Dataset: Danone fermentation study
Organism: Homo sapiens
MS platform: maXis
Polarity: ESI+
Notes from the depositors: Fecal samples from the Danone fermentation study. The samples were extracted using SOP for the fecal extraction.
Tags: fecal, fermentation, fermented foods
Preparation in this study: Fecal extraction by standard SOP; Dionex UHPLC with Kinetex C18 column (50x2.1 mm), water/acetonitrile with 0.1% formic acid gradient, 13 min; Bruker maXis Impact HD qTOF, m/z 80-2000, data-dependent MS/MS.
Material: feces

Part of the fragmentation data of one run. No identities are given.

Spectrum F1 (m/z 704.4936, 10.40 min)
(365.1364,1.00) | (417.2442,0.12) | (366.1347,0.12) | (117.0903,0.11) | (687.1588,0.10) | (701.5189,0.10) | (699.1556,0.09) | (115.0770,0.09) | (687.1078,0.09) | (702.5303,0.07) | (175.1341,0.07) | (686.7970,0.07) | (701.5745,0.06) | (81.0312,0.05) | (702.1458,0.05) | (702.4630,0.05) | (657.7895,0.04) | (203.1235,0.04)

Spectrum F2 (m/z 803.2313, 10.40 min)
(803.2211,1.00) | (801.5698,0.22) | (800.5466,0.18) | (800.8820,0.12) | (801.2349,0.12) | (283.2634,0.09) | (117.0923,0.08) | (87.0430,0.07) | (801.6534,0.07) | (737.4907,0.06) | (800.2386,0.06) | (563.3749,0.05) | (799.6277,0.05) | (801.5091,0.05) | (641.4424,0.05) | (800.6050,0.05) | (447.2952,0.05) | (429.2908,0.05)

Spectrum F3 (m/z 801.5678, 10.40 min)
(801.5684,1.00) | (799.6057,0.55) | (795.5424,0.33) | (799.5256,0.33) | (798.5931,0.30) | (313.1967,0.29) | (273.1841,0.26) | (496.3314,0.26) | (800.0268,0.26) | (737.4924,0.25) | (705.7899,0.23) | (787.5342,0.23) | (389.2589,0.22) | (554.3766,0.21) | (447.2998,0.21) | (798.9141,0.20) | (799.2340,0.19) | (679.4613,0.19)

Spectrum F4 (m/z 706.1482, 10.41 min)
(365.1369,1.00) | (706.1492,0.95) | (686.8085,0.19) | (704.4916,0.18) | (366.1380,0.16) | (703.8210,0.14) | (704.1625,0.12) | (687.1419,0.10) | (87.0439,0.08) | (81.0318,0.05) | (117.0894,0.05) | (687.4708,0.05) | (175.1301,0.04) | (99.0809,0.04) | (687.8182,0.04) | (229.1430,0.04) | (233.1760,0.04) | (418.2862,0.03)

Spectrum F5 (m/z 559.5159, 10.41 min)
(559.5199,1.00) | (515.3212,0.04) | (246.1265,0.02) | (557.4402,0.02) | (158.9606,0.02) | (430.5244,0.02) | (184.0766,0.02) | (411.2646,0.01) | (115.0772,0.01) | (118.9589,0.01) | (203.1192,0.01) | (337.1040,0.01) | (490.3382,0.01) | (516.2547,0.01) | (557.5098,0.01) | (216.9241,0.01) | (282.2729,0.01) | (292.7761,0.01)

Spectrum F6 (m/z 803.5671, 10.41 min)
(803.5583,1.00) | (801.5690,0.28) | (800.8771,0.27) | (801.2316,0.19) | (99.0803,0.16) | (800.5457,0.14) | (801.8997,0.12) | (157.1213,0.09) | (795.5305,0.09) | (800.0261,0.09) | (101.0945,0.08) | (87.0412,0.08) | (244.1657,0.07) | (737.4926,0.07) | (796.2578,0.06) | (267.1757,0.06) | (487.3289,0.06) | (799.5613,0.06)

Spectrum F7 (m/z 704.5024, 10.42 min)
(365.1368,1.00) | (366.1342,0.15) | (117.0886,0.11) | (701.5338,0.10) | (417.2644,0.09) | (687.4753,0.08) | (87.0439,0.08) | (686.8105,0.07) | (686.4445,0.07) | (337.1071,0.07) | (702.5688,0.07) | (687.1449,0.06) | (467.3081,0.06) | (700.9866,0.06) | (619.4075,0.06) | (445.2748,0.06) | (700.1661,0.06) | (675.4258,0.05)

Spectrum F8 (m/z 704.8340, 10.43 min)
(365.1363,1.00) | (366.1440,0.33) | (81.0312,0.19) | (87.0437,0.19) | (704.8353,0.18) | (200.1219,0.17) | (306.2101,0.11) | (417.2496,0.10) | (686.8042,0.10) | (99.0823,0.10) | (117.0860,0.08) | (247.8340,0.08) | (287.6827,0.08) | (354.2285,0.08) | (554.3708,0.08) | (687.1343,0.08) | (701.4697,0.07) | (621.4321,0.07)

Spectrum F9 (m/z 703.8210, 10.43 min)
(365.1371,1.00) | (703.8171,0.21) | (87.0450,0.20) | (701.5300,0.19) | (117.0914,0.15) | (366.1396,0.14) | (700.4850,0.13) | (244.1659,0.12) | (447.2911,0.12) | (363.9148,0.11) | (99.0825,0.10) | (229.1424,0.10) | (81.0319,0.10) | (467.3099,0.10) | (700.0156,0.09) | (702.1814,0.09) | (337.1052,0.09) | (690.1510,0.08)

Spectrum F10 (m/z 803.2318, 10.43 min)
(803.2238,1.00) | (801.5721,0.18) | (801.2318,0.12) | (800.5727,0.10) | (117.0897,0.08) | (337.1016,0.07) | (799.5753,0.07) | (800.9147,0.07) | (159.1375,0.06) | (233.1809,0.06) | (283.2641,0.06) | (525.3548,0.05) | (800.6313,0.05) | (795.5670,0.05) | (801.6833,0.04) | (496.3293,0.04) | (563.3917,0.04) | (364.2452,0.04)

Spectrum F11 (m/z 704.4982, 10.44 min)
(365.1359,1.00) | (87.0453,0.24) | (117.0904,0.18) | (701.5413,0.13) | (200.1244,0.10) | (447.3000,0.09) | (561.3556,0.09) | (702.4979,0.09) | (99.0818,0.09) | (215.1467,0.09) | (366.1376,0.09) | (175.1342,0.07) | (701.4057,0.07) | (365.0945,0.07) | (389.2638,0.07) | (687.1317,0.07) | (244.1555,0.07) | (325.2199,0.07)

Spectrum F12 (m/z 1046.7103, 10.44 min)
(1046.7107,1.00) | (1044.7288,0.26) | (87.0428,0.18) | (1044.2137,0.17) | (1024.2028,0.10) | (81.0285,0.09) | (1042.7555,0.07) | (877.6833,0.05) | (874.1292,0.05) | (157.1069,0.05) | (1037.8113,0.05) | (865.1261,0.05) | (1042.2437,0.05) | (960.1362,0.05) | (785.5115,0.04) | (1025.1986,0.04) | (1043.2367,0.04) | (226.9598,0.04)

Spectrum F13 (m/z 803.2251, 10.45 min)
(803.2228,1.00) | (801.5753,0.27) | (801.2290,0.11) | (117.0919,0.07) | (800.6318,0.06) | (186.1250,0.06) | (799.6395,0.06) | (215.1432,0.05) | (438.2923,0.05) | (525.3652,0.05) | (283.2635,0.05) | (799.5315,0.05) | (800.5849,0.05) | (800.2531,0.04) | (801.4989,0.04) | (503.7470,0.04) | (735.4966,0.04) | (795.5659,0.04)

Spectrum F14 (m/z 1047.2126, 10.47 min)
(1047.2117,1.00) | (1044.7302,0.27) | (1045.2339,0.23) | (1044.2302,0.11) | (1024.7188,0.08) | (1019.2076,0.05) | (1018.6880,0.05) | (1023.7072,0.04) | (87.0424,0.04) | (340.7437,0.03) | (175.1347,0.03) | (117.0902,0.03) | (1044.1156,0.03) | (559.5175,0.03) | (1043.2407,0.03) | (1044.2953,0.02) | (737.4965,0.02) | (994.7390,0.02)

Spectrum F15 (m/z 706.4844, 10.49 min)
(706.4854,1.00) | (365.1367,0.23) | (704.4874,0.12) | (703.8232,0.08) | (704.1562,0.07) | (117.0923,0.06) | (704.8286,0.06) | (87.0430,0.06) | (366.1391,0.05) | (186.1201,0.04) | (81.0304,0.04) | (687.1412,0.03) | (315.2051,0.03) | (273.1866,0.03) | (699.1630,0.03) | (447.2901,0.03) | (703.5137,0.03) | (305.8745,0.03)

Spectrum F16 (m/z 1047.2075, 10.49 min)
(1047.2114,1.00) | (1045.2333,0.26) | (1044.2277,0.20) | (1044.7219,0.19) | (1024.2047,0.10) | (1024.6782,0.07) | (1023.6858,0.06) | (175.1293,0.05) | (87.0422,0.05) | (99.0808,0.05) | (1018.6946,0.04) | (505.3432,0.03) | (823.5333,0.03) | (1025.2207,0.03) | (1025.1715,0.03) | (157.1240,0.03) | (994.7172,0.03) | (341.1927,0.03)

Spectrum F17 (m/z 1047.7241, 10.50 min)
(1047.7255,1.00) | (1045.2375,0.13) | (87.0438,0.10) | (1044.2280,0.10) | (1044.7299,0.10) | (1045.7429,0.10) | (1024.2031,0.04) | (81.0328,0.04) | (1023.7025,0.03) | (229.1492,0.03) | (1045.9661,0.03) | (679.4662,0.02) | (1045.6652,0.02) | (175.1357,0.02) | (564.3811,0.02) | (939.6238,0.02) | (1045.6052,0.02) | (631.4241,0.02)

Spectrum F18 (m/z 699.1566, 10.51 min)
(87.0436,1.00) | (559.5215,0.75) | (696.4691,0.60) | (696.1367,0.54) | (233.1768,0.40) | (117.0901,0.36) | (409.2715,0.34) | (560.5187,0.33) | (81.0307,0.33) | (505.3323,0.32) | (697.1315,0.32) | (305.8722,0.29) | (99.0812,0.28) | (696.8076,0.28) | (215.1418,0.26) | (697.4745,0.24) | (247.8290,0.23) | (416.3176,0.23)

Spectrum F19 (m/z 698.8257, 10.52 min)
(87.0453,1.00) | (559.5210,0.86) | (117.0900,0.61) | (273.1894,0.53) | (696.1380,0.41) | (244.1686,0.39) | (695.4813,0.38) | (696.4622,0.38) | (228.8181,0.35) | (389.2557,0.34) | (447.3011,0.31) | (679.4608,0.31) | (680.4557,0.29) | (525.3653,0.28) | (696.8014,0.26) | (496.3230,0.26) | (159.1418,0.24) | (695.2075,0.23)

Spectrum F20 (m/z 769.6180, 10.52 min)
(769.6136,1.00) | (767.7795,0.14) | (284.2640,0.12) | (767.5181,0.11) | (101.0707,0.08) | (767.8735,0.08) | (766.5098,0.08) | (766.6656,0.07) | (766.5659,0.07) | (337.1036,0.07) | (102.0739,0.06) | (765.4728,0.06) | (583.3989,0.06) | (231.1291,0.05) | (766.3066,0.05) | (429.2751,0.05) | (706.4778,0.05) | (561.3592,0.05)

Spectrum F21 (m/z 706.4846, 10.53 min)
(706.4847,1.00) | (365.1370,0.15) | (704.8304,0.10) | (704.4904,0.10) | (117.0901,0.06) | (87.0430,0.05) | (704.1514,0.05) | (366.1366,0.04) | (703.8168,0.04) | (186.1211,0.03) | (81.0316,0.03) | (99.0799,0.03) | (325.2191,0.02) | (175.1308,0.02) | (305.8726,0.02) | (679.4561,0.02) | (699.4903,0.02) | (467.3047,0.02)

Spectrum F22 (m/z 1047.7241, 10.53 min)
(1047.7222,1.00) | (1044.7263,0.15) | (1045.2482,0.12) | (1045.7499,0.08) | (87.0460,0.05) | (1044.2211,0.05) | (1045.8193,0.04) | (795.5499,0.03) | (81.0312,0.03) | (1045.1487,0.03) | (1023.7052,0.02) | (115.0761,0.02) | (563.3723,0.02) | (564.3948,0.02) | (738.5197,0.02) | (1019.2131,0.02) | (909.6133,0.02) | (1020.2175,0.02)

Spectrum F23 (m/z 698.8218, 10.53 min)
(117.0901,1.00) | (87.0443,0.75) | (695.4813,0.55) | (233.1766,0.47) | (696.7994,0.44) | (559.5132,0.43) | (200.1202,0.42) | (81.0302,0.42) | (679.4606,0.42) | (438.2852,0.41) | (175.1321,0.41) | (273.1908,0.40) | (696.1307,0.37) | (447.2938,0.36) | (417.2577,0.35) | (186.1258,0.34) | (621.4142,0.34) | (696.4769,0.34)

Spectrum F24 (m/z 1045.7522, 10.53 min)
(1045.7479,1.00) | (87.0447,0.76) | (1044.2336,0.59) | (203.1311,0.37) | (1024.2092,0.36) | (1023.7036,0.21) | (175.1348,0.19) | (853.5859,0.19) | (1025.2109,0.18) | (159.1339,0.16) | (229.1464,0.15) | (737.4812,0.15) | (99.0787,0.15) | (81.0315,0.14) | (337.0959,0.13) | (1041.7695,0.13) | (1024.7032,0.12) | (233.1733,0.12)

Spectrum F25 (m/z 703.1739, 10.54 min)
(365.1335,1.00) | (87.0423,0.50) | (447.2942,0.49) | (699.9691,0.47) | (325.2244,0.39) | (233.1740,0.38) | (81.0303,0.37) | (679.4654,0.37) | (117.0897,0.33) | (175.1310,0.30) | (186.1255,0.30) | (699.4798,0.29) | (438.2833,0.28) | (563.3744,0.28) | (496.3341,0.27) | (244.1645,0.26) | (389.2483,0.26) | (215.1447,0.25)

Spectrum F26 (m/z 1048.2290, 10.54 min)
(1048.2253,1.00) | (1046.7015,0.52) | (1045.7469,0.17) | (1045.2372,0.16) | (1044.7303,0.14) | (1044.2196,0.11) | (1046.2495,0.10) | (853.5925,0.04) | (1023.6954,0.04) | (1024.1938,0.04) | (1046.5938,0.03) | (911.6260,0.03) | (87.0451,0.02) | (215.1471,0.02) | (505.3357,0.02) | (1024.7145,0.02) | (115.0753,0.02) | (133.0864,0.02)

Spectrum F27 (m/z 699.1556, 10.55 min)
(87.0438,1.00) | (117.0893,0.86) | (81.0306,0.74) | (248.1653,0.64) | (389.2510,0.60) | (438.2934,0.56) | (559.5106,0.55) | (621.4194,0.53) | (371.2365,0.51) | (247.8257,0.50) | (563.3657,0.48) | (305.8702,0.47) | (505.3327,0.47) | (99.0815,0.47) | (447.2898,0.45) | (525.3527,0.44) | (696.4739,0.42) | (560.5151,0.41)

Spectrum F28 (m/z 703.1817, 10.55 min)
(365.1348,1.00) | (117.0899,0.88) | (447.2919,0.54) | (679.4584,0.54) | (496.3249,0.53) | (409.2658,0.49) | (621.4209,0.48) | (175.1331,0.47) | (389.2517,0.46) | (99.0801,0.46) | (699.9703,0.45) | (505.3348,0.43) | (305.8669,0.43) | (438.2872,0.43) | (215.1445,0.42) | (563.3732,0.42) | (247.8282,0.41) | (699.4662,0.38)

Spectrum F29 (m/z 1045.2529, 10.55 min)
(87.0424,1.00) | (175.1298,0.53) | (679.4517,0.48) | (563.3742,0.41) | (1042.7509,0.38) | (1024.1915,0.37) | (117.0917,0.36) | (1023.7151,0.36) | (854.5728,0.36) | (233.1730,0.35) | (680.4656,0.35) | (737.4965,0.32) | (912.6194,0.31) | (1042.2339,0.31) | (1023.6862,0.27) | (505.3321,0.25) | (796.5541,0.24) | (998.6534,0.21)

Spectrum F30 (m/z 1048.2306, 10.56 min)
(1048.2268,1.00) | (1046.7026,0.31) | (1045.2380,0.21) | (1046.2544,0.14) | (1045.7537,0.14) | (1044.7271,0.10) | (1044.2267,0.06) | (87.0432,0.05) | (795.5371,0.03) | (621.4183,0.03) | (1024.7061,0.02) | (737.4986,0.02) | (679.4636,0.02) | (563.3638,0.02) | (447.2888,0.02) | (81.0294,0.02) | (505.3415,0.02) | (1045.0322,0.02)

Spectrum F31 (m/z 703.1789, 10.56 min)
(365.1376,1.00) | (117.0890,0.78) | (447.2948,0.59) | (699.4798,0.53) | (175.1326,0.49) | (389.2521,0.48) | (325.2154,0.47) | (438.2926,0.45) | (87.0439,0.43) | (679.4558,0.41) | (157.1216,0.37) | (505.3333,0.35) | (186.1235,0.32) | (621.4122,0.31) | (525.3455,0.30) | (563.3734,0.30) | (81.0295,0.29) | (700.4761,0.29)

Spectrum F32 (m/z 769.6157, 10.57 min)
(769.6166,1.00) | (768.0258,0.09) | (767.5334,0.07) | (686.8918,0.07) | (767.5988,0.06) | (766.4221,0.05) | (766.5221,0.05) | (283.2625,0.05) | (766.4957,0.05) | (221.7616,0.05) | (766.6270,0.05) | (101.0956,0.04) | (366.1481,0.04) | (602.7557,0.04) | (207.2375,0.04) | (382.4696,0.04) | (727.0651,0.04) | (747.4432,0.04)

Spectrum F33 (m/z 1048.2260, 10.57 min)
(1048.2257,1.00) | (1046.7056,0.27) | (1045.7484,0.17) | (1045.2421,0.13) | (1046.2491,0.10) | (1044.7228,0.07) | (1044.2295,0.04) | (87.0440,0.03) | (854.5850,0.02) | (621.4178,0.02) | (853.5833,0.02) | (1024.1987,0.02) | (795.5377,0.02) | (969.6600,0.02) | (563.3654,0.02) | (738.5063,0.02) | (1046.5248,0.02) | (505.3280,0.01)

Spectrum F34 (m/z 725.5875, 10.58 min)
(685.4359,1.00) | (725.5898,0.55) | (706.4848,0.40) | (686.4393,0.33) | (706.1536,0.32) | (706.8306,0.15) | (707.1499,0.09) | (687.4328,0.08) | (707.4771,0.08) | (175.1345,0.07) | (723.1823,0.07) | (685.3457,0.06) | (723.4756,0.05) | (706.3162,0.05) | (707.8104,0.04) | (466.3444,0.04) | (445.3060,0.04) | (723.6384,0.04)

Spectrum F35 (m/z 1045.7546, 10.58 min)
(1045.7406,1.00) | (87.0418,0.53) | (1044.2209,0.50) | (795.5342,0.42) | (737.4908,0.32) | (1043.2780,0.28) | (853.5796,0.24) | (99.0783,0.23) | (1024.7081,0.22) | (679.4689,0.21) | (175.1340,0.21) | (706.1443,0.21) | (1027.6991,0.19) | (117.0898,0.19) | (505.3336,0.19) | (1023.6910,0.18) | (796.5588,0.18) | (447.2899,0.17)

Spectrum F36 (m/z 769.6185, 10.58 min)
(769.6146,1.00) | (767.5210,0.11) | (767.7751,0.07) | (101.0710,0.07) | (766.5991,0.06) | (767.6368,0.05) | (456.2790,0.05) | (706.1346,0.04) | (706.5920,0.04) | (107.9625,0.04) | (765.5215,0.04) | (750.1759,0.03) | (706.8197,0.03) | (231.0936,0.03) | (438.2893,0.03) | (131.0423,0.03) | (177.0142,0.03) | (706.4734,0.03)

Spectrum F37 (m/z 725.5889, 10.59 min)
(685.4368,1.00) | (725.5929,0.86) | (686.4365,0.56) | (706.4841,0.48) | (706.1504,0.37) | (706.8198,0.30) | (707.1578,0.22) | (687.4443,0.13) | (723.1595,0.12) | (722.5201,0.11) | (705.4758,0.07) | (723.5021,0.07) | (117.0900,0.06) | (723.9858,0.06) | (337.1103,0.05) | (706.0340,0.05) | (723.5798,0.05) | (214.1407,0.05)

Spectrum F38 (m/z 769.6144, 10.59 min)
(769.6121,1.00) | (101.0717,0.14) | (767.5166,0.12) | (768.0197,0.10) | (767.0370,0.08) | (767.7778,0.07) | (706.1233,0.06) | (706.4929,0.06) | (706.8047,0.06) | (767.6716,0.06) | (388.9293,0.05) | (75.0443,0.05) | (408.2516,0.05) | (233.1695,0.04) | (273.1671,0.04) | (365.1318,0.04) | (636.4368,0.04) | (766.2215,0.04)

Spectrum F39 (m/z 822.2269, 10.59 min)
(822.2180,1.00) | (820.5540,0.71) | (819.9150,0.52) | (820.2218,0.50) | (820.2557,0.42) | (685.4382,0.26) | (686.4338,0.23) | (819.6016,0.21) | (803.2560,0.19) | (87.0416,0.18) | (802.9233,0.17) | (806.2158,0.17) | (803.5581,0.16) | (287.1767,0.16) | (803.2089,0.14) | (786.0185,0.13) | (203.1252,0.12) | (706.1486,0.12)

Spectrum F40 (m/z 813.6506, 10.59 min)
(813.6393,1.00) | (809.6957,0.12) | (87.0449,0.11) | (812.0485,0.10) | (810.5701,0.08) | (811.5602,0.07) | (811.6089,0.07) | (338.1111,0.05) | (775.0240,0.05) | (337.1058,0.05) | (810.6808,0.05) | (651.1956,0.05) | (810.8207,0.05) | (811.7037,0.04) | (515.3796,0.04) | (81.0285,0.04) | (621.4030,0.04) | (675.9575,0.04)

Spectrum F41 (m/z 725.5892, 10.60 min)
(685.4330,1.00) | (725.5882,0.95) | (706.1531,0.54) | (686.4350,0.49) | (706.4819,0.37) | (706.8188,0.30) | (723.4960,0.23) | (707.1534,0.18) | (722.5101,0.11) | (687.4358,0.10) | (723.8292,0.09) | (705.4559,0.08) | (707.4846,0.08) | (723.1566,0.08) | (722.5813,0.07) | (723.6000,0.07) | (233.1765,0.07) | (337.1112,0.07)

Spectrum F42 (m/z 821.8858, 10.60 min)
(821.8790,1.00) | (819.8977,0.25) | (820.2505,0.25) | (820.2198,0.22) | (87.0431,0.17) | (818.5844,0.14) | (203.1258,0.11) | (790.8662,0.09) | (365.1338,0.08) | (200.1248,0.08) | (302.2216,0.07) | (117.0897,0.07) | (818.2380,0.07) | (819.7310,0.07) | (818.7182,0.07) | (706.1514,0.07) | (802.8834,0.06) | (807.2269,0.06)

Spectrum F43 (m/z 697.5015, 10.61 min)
(117.0920,1.00) | (175.1337,0.83) | (247.8325,0.69) | (233.1767,0.63) | (267.1763,0.62) | (409.2703,0.60) | (215.1445,0.59) | (273.1853,0.54) | (438.2831,0.52) | (559.5151,0.51) | (380.2392,0.49) | (679.4536,0.49) | (81.0307,0.44) | (496.3327,0.44) | (337.1117,0.42) | (437.2802,0.40) | (228.8150,0.37) | (695.2205,0.35)

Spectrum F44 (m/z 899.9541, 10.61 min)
(899.9577,1.00) | (898.2877,0.19) | (87.0441,0.16) | (559.5259,0.15) | (896.3221,0.12) | (897.9679,0.10) | (897.7034,0.09) | (706.8309,0.08) | (879.0991,0.07) | (99.0787,0.07) | (706.4875,0.06) | (255.1598,0.06) | (560.5068,0.06) | (879.5909,0.06) | (895.6356,0.06) | (317.8923,0.06) | (85.0305,0.06) | (728.5268,0.05)

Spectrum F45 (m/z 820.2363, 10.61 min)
(820.2288,1.00) | (816.5527,0.74) | (87.0448,0.60) | (817.6073,0.53) | (818.5719,0.45) | (816.6567,0.41) | (706.4791,0.37) | (117.0902,0.32) | (816.0419,0.31) | (365.1400,0.30) | (452.2815,0.29) | (818.0692,0.28) | (818.1332,0.28) | (802.8761,0.26) | (219.0722,0.24) | (501.3253,0.21) | (817.2727,0.21) | (763.5672,0.21)

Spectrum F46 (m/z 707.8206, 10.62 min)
(706.1495,1.00) | (365.1356,0.09) | (705.4685,0.07) | (705.7972,0.05) | (704.4975,0.05) | (704.8293,0.05) | (707.8246,0.04) | (705.1690,0.03) | (117.0912,0.03) | (438.2861,0.03) | (247.8322,0.02) | (679.4549,0.02) | (325.2195,0.02) | (186.1219,0.02) | (99.0799,0.02)

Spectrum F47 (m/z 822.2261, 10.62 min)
(820.2262,1.00) | (820.5555,0.96) | (819.8975,0.62) | (819.5710,0.29) | (787.5043,0.28) | (803.5533,0.24) | (87.0415,0.23) | (818.5768,0.22) | (258.1605,0.21) | (803.2212,0.17) | (819.0312,0.16) | (819.2397,0.16) | (818.9413,0.14) | (226.9544,0.13) | (820.4702,0.13) | (804.0583,0.11) | (99.0790,0.11) | (467.3112,0.11)

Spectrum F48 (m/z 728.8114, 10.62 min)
(685.4334,1.00) | (725.5897,0.60) | (706.1472,0.55) | (686.4381,0.48) | (725.4916,0.44) | (706.4811,0.42) | (706.8132,0.33) | (726.5952,0.32) | (725.1533,0.25) | (707.1494,0.21) | (687.4460,0.20) | (725.8282,0.19) | (726.1598,0.19) | (726.8469,0.09) | (685.3649,0.07) | (726.1157,0.06) | (215.1467,0.05) | (688.4479,0.05)

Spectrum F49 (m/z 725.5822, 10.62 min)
(685.4330,1.00) | (725.5887,0.74) | (686.4386,0.44) | (706.1513,0.35) | (706.4811,0.31) | (706.8117,0.28) | (707.1633,0.14) | (663.4473,0.12) | (723.4915,0.12) | (722.6083,0.10) | (723.5864,0.10) | (87.0419,0.08) | (99.0786,0.08) | (175.1297,0.08) | (117.0923,0.07) | (724.0035,0.07) | (687.4238,0.07) | (723.1570,0.06)

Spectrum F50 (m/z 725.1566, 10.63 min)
(685.4341,1.00) | (725.1514,0.59) | (706.1458,0.42) | (686.4347,0.41) | (706.4805,0.39) | (723.4981,0.22) | (706.8179,0.18) | (87.0421,0.12) | (721.4893,0.11) | (722.5032,0.11) | (723.1735,0.08) | (723.5912,0.07) | (117.0891,0.07) | (663.4614,0.07) | (186.1242,0.07) | (687.4392,0.06) | (685.3043,0.05) | (387.2380,0.05)

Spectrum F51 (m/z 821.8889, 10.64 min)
(821.8846,1.00) | (820.2391,0.40) | (819.9021,0.24) | (258.1604,0.12) | (803.5585,0.10) | (87.0435,0.10) | (803.2023,0.10) | (81.0315,0.09) | (819.0862,0.08) | (87.0292,0.06) | (819.6042,0.06) | (511.3120,0.06) | (545.3663,0.06) | (777.5686,0.06) | (337.1033,0.06) | (818.5889,0.06) | (641.0828,0.06) | (371.2417,0.06)

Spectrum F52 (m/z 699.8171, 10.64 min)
(117.0904,1.00) | (447.2879,0.62) | (467.3078,0.55) | (505.3345,0.51) | (247.8307,0.48) | (99.0794,0.45) | (389.2505,0.41) | (621.4115,0.39) | (438.2874,0.39) | (679.4608,0.39) | (496.3293,0.37) | (81.0299,0.36) | (175.1329,0.36) | (563.3787,0.36) | (115.0759,0.34) | (233.1756,0.33) | (583.3893,0.33) | (409.2606,0.32)

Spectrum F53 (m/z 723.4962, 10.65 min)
(685.4343,1.00) | (686.4323,0.29) | (87.0437,0.27) | (721.5178,0.20) | (706.1491,0.20) | (706.4792,0.16) | (283.2617,0.13) | (721.6337,0.09) | (186.1232,0.09) | (720.5278,0.08) | (706.1021,0.08) | (719.4872,0.08) | (721.4496,0.08) | (720.5876,0.07) | (720.9537,0.07) | (175.1304,0.07) | (443.2569,0.06) | (703.6120,0.06)

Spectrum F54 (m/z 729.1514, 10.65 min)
(685.4333,1.00) | (725.8235,0.73) | (706.4821,0.72) | (725.4877,0.68) | (706.1479,0.61) | (725.5851,0.59) | (686.4360,0.53) | (726.5937,0.44) | (727.4728,0.41) | (706.8258,0.39) | (726.1598,0.35) | (707.1528,0.29) | (725.1447,0.18) | (707.4804,0.13) | (87.0439,0.12) | (727.5762,0.11) | (726.8104,0.09) | (687.4270,0.09)

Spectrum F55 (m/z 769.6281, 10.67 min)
(706.1531,1.00) | (767.5634,0.61) | (337.1052,0.58) | (365.1329,0.57) | (706.8024,0.49) | (706.4755,0.47) | (766.5802,0.45) | (768.0073,0.43) | (768.0499,0.41) | (513.3674,0.36) | (754.5518,0.36) | (766.8069,0.35) | (285.2804,0.34) | (750.9990,0.34) | (283.2577,0.33) | (699.9764,0.32) | (766.1194,0.32) | (748.9689,0.31)

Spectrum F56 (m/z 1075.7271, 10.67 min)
(1075.7252,1.00) | (1073.2511,0.34) | (1073.7488,0.27) | (1048.2107,0.19) | (1052.7141,0.19) | (706.1503,0.17) | (87.0417,0.15) | (1048.7521,0.12) | (1060.4844,0.11) | (1055.6912,0.10) | (1053.7213,0.09) | (1071.7781,0.09) | (417.2542,0.09) | (921.6356,0.08) | (1047.7205,0.08) | (365.1399,0.08) | (319.2048,0.07) | (765.0573,0.07)

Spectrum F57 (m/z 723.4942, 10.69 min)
(685.4352,1.00) | (723.4960,0.60) | (721.5132,0.32) | (706.1586,0.23) | (87.0433,0.22) | (686.4418,0.20) | (233.1733,0.15) | (720.6063,0.14) | (117.0896,0.14) | (203.1279,0.13) | (721.5926,0.10) | (337.1118,0.09) | (704.4631,0.09) | (283.2717,0.08) | (721.6346,0.08) | (99.0785,0.07) | (185.1167,0.07) | (248.1678,0.07)

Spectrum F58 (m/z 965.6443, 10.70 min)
(961.1807,1.00) | (963.6744,0.89) | (961.6614,0.78) | (943.1555,0.52) | (962.1581,0.52) | (962.6632,0.52) | (963.1786,0.51) | (942.6703,0.41) | (821.8575,0.39) | (931.6381,0.34) | (943.6635,0.34) | (371.2436,0.32) | (322.2189,0.30) | (923.7520,0.29) | (229.0047,0.28) | (861.2599,0.28) | (905.6074,0.27) | (327.2103,0.25)

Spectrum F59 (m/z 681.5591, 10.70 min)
(365.1352,1.00) | (337.1042,0.51) | (366.1400,0.27) | (681.5618,0.24) | (678.4075,0.09) | (338.1087,0.06) | (663.4490,0.03) | (293.1946,0.03) | (367.1299,0.02) | (679.5283,0.02) | (495.2665,0.02) | (677.4191,0.02) | (447.2967,0.02) | (552.3405,0.02)

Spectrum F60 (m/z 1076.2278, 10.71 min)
(1076.2231,1.00) | (1073.7426,0.27) | (1073.2457,0.27) | (1074.2450,0.17) | (87.0449,0.16) | (1048.2250,0.09) | (1053.2115,0.09) | (1052.7166,0.07) | (1047.7188,0.06) | (1053.7206,0.05) | (1054.2506,0.05) | (715.5015,0.04) | (1074.1903,0.03) | (855.5882,0.03) | (116.0658,0.03) | (1042.0144,0.03) | (434.9759,0.03) | (81.0685,0.03)

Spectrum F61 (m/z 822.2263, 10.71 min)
(822.2259,1.00) | (820.2340,0.41) | (820.5808,0.36) | (819.9056,0.32) | (87.0439,0.14) | (99.0797,0.12) | (803.2200,0.10) | (807.2162,0.10) | (791.5453,0.10) | (818.5723,0.10) | (786.0145,0.09) | (316.2077,0.09) | (819.2416,0.09) | (819.5753,0.09) | (780.8439,0.08) | (117.0875,0.08) | (501.8432,0.08) | (763.5165,0.08)

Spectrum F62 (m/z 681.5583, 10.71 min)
(365.1357,1.00) | (337.1040,0.55) | (366.1387,0.26) | (681.5609,0.22) | (338.1053,0.09) | (678.4084,0.08) | (679.4563,0.06) | (663.4567,0.06) | (367.1427,0.04) | (495.2643,0.03) | (679.5533,0.03) | (664.4430,0.03) | (679.4074,0.03) | (371.2453,0.02) | (336.7173,0.02) | (525.3513,0.02)

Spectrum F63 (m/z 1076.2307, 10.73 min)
(1076.2220,1.00) | (1073.7509,0.25) | (1073.2511,0.17) | (1074.2546,0.14) | (417.2459,0.09) | (1052.7303,0.07) | (1074.1564,0.06) | (145.0859,0.05) | (1053.2264,0.05) | (1071.7589,0.05) | (1047.7445,0.04) | (338.1118,0.04) | (1048.7474,0.04) | (1072.0658,0.04) | (1074.0845,0.04) | (87.0427,0.04) | (1054.2297,0.03) | (475.2824,0.03)

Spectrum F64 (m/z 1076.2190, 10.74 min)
(1076.2269,1.00) | (1074.2531,0.27) | (1073.7520,0.20) | (1073.2471,0.16) | (1053.2169,0.13) | (1053.7197,0.08) | (1052.7180,0.07) | (115.0743,0.06) | (341.2034,0.05) | (505.3345,0.05) | (1047.7559,0.05) | (765.5019,0.04) | (844.3666,0.04) | (1072.2792,0.04) | (1052.7723,0.04) | (229.1407,0.04) | (200.1160,0.03) | (989.1579,0.03)

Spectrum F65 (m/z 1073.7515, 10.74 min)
(87.0423,1.00) | (1053.2369,0.57) | (1071.2643,0.51) | (1052.7319,0.39) | (1071.7527,0.34) | (233.1781,0.33) | (216.0699,0.32) | (319.2090,0.32) | (989.6431,0.32) | (737.5153,0.29) | (1047.7148,0.28) | (909.6024,0.27) | (1070.6742,0.27) | (1033.0415,0.27) | (99.0783,0.25) | (1023.7007,0.25) | (531.3104,0.24) | (853.5906,0.24)

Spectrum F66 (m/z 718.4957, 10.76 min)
(715.8117,1.00) | (715.4840,0.88) | (87.0458,0.55) | (716.1484,0.28) | (258.1592,0.27) | (233.1715,0.26) | (117.0894,0.24) | (316.2087,0.17) | (438.2803,0.16) | (716.8187,0.16) | (200.1174,0.16) | (524.3577,0.16) | (496.3370,0.15) | (337.1018,0.15) | (244.1645,0.15) | (467.3103,0.15) | (313.1768,0.14) | (621.4128,0.14)

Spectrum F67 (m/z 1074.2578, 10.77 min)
(1052.7251,1.00) | (1053.7107,0.64) | (87.0449,0.51) | (389.2680,0.51) | (1053.1967,0.49) | (1071.2637,0.46) | (1071.7515,0.45) | (399.2414,0.42) | (1072.1394,0.42) | (1007.7179,0.40) | (1070.7677,0.40) | (1052.8899,0.39) | (835.0315,0.38) | (793.5048,0.36) | (958.9992,0.36) | (475.2806,0.35) | (342.1816,0.34) | (912.6270,0.34)

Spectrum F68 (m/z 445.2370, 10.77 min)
(445.2365,1.00) | (443.3321,0.49) | (315.0930,0.14) | (101.0727,0.10) | (259.0327,0.09) | (443.2426,0.08) | (179.0683,0.07) | (358.2340,0.05) | (399.2213,0.04) | (226.9469,0.04) | (307.1467,0.04) | (393.8481,0.04) | (244.0257,0.04) | (341.2773,0.04) | (399.2545,0.04) | (90.9760,0.04) | (238.9101,0.04) | (337.1000,0.04)

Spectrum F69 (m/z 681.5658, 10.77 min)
(365.1340,1.00) | (337.1034,0.45) | (366.1375,0.25) | (681.5647,0.20) | (678.4075,0.09) | (338.1100,0.09) | (679.4673,0.05) | (339.1079,0.03) | (679.4064,0.03) | (367.1339,0.03) | (607.3874,0.02) | (663.4616,0.02) | (495.2751,0.02) | (117.0905,0.02)

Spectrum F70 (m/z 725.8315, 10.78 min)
(725.8294,1.00) | (723.4948,0.20) | (723.8450,0.20) | (685.4348,0.20) | (723.1613,0.14) | (724.1761,0.13) | (87.0436,0.09) | (686.4348,0.09) | (267.1762,0.06) | (117.0904,0.05) | (273.1831,0.05) | (81.0301,0.04) | (706.1360,0.04) | (621.4212,0.04) | (724.2455,0.04) | (706.4877,0.03) | (325.2174,0.03) | (722.5119,0.03)

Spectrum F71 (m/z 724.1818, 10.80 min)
(685.4370,1.00) | (724.1780,0.65) | (87.0448,0.54) | (686.4460,0.44) | (722.5202,0.26) | (115.0752,0.24) | (721.6302,0.22) | (563.3724,0.21) | (722.1862,0.20) | (525.3453,0.18) | (706.1448,0.17) | (200.1245,0.17) | (302.2025,0.17) | (117.0891,0.17) | (215.1501,0.16) | (505.3297,0.16) | (261.1669,0.16) | (296.1960,0.16)

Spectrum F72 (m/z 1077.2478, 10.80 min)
(1077.2462,1.00) | (1075.7263,0.80) | (1073.7445,0.22) | (1074.2660,0.17) | (1073.2474,0.15) | (1074.7731,0.14) | (1075.2720,0.07) | (87.0431,0.06) | (1053.7335,0.06) | (1053.2188,0.06) | (1048.7434,0.03) | (1075.4072,0.03) | (229.1363,0.03) | (267.1723,0.03) | (1027.7130,0.03) | (117.0895,0.03) | (1025.7076,0.03) | (795.5342,0.03)

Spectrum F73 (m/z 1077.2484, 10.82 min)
(1077.2484,1.00) | (1075.7208,0.58) | (1074.2657,0.15) | (1074.7577,0.13) | (1073.2485,0.10) | (1073.7424,0.08) | (563.3737,0.06) | (1075.2524,0.06) | (1053.7322,0.05) | (1052.7328,0.04) | (233.1736,0.04) | (1074.8488,0.04) | (1018.6730,0.03) | (1047.7019,0.03) | (1075.1503,0.03) | (1054.2738,0.03) | (913.6323,0.03) | (1075.0648,0.03)

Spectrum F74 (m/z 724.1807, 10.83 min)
(685.4404,1.00) | (724.1741,0.90) | (686.4349,0.39) | (721.4979,0.39) | (117.0919,0.31) | (186.1228,0.27) | (99.0787,0.26) | (87.0431,0.25) | (505.3346,0.24) | (233.1698,0.24) | (496.3302,0.23) | (325.2159,0.21) | (175.1362,0.19) | (679.4492,0.19) | (344.9030,0.18) | (267.1735,0.17) | (200.1217,0.17) | (302.2059,0.16)
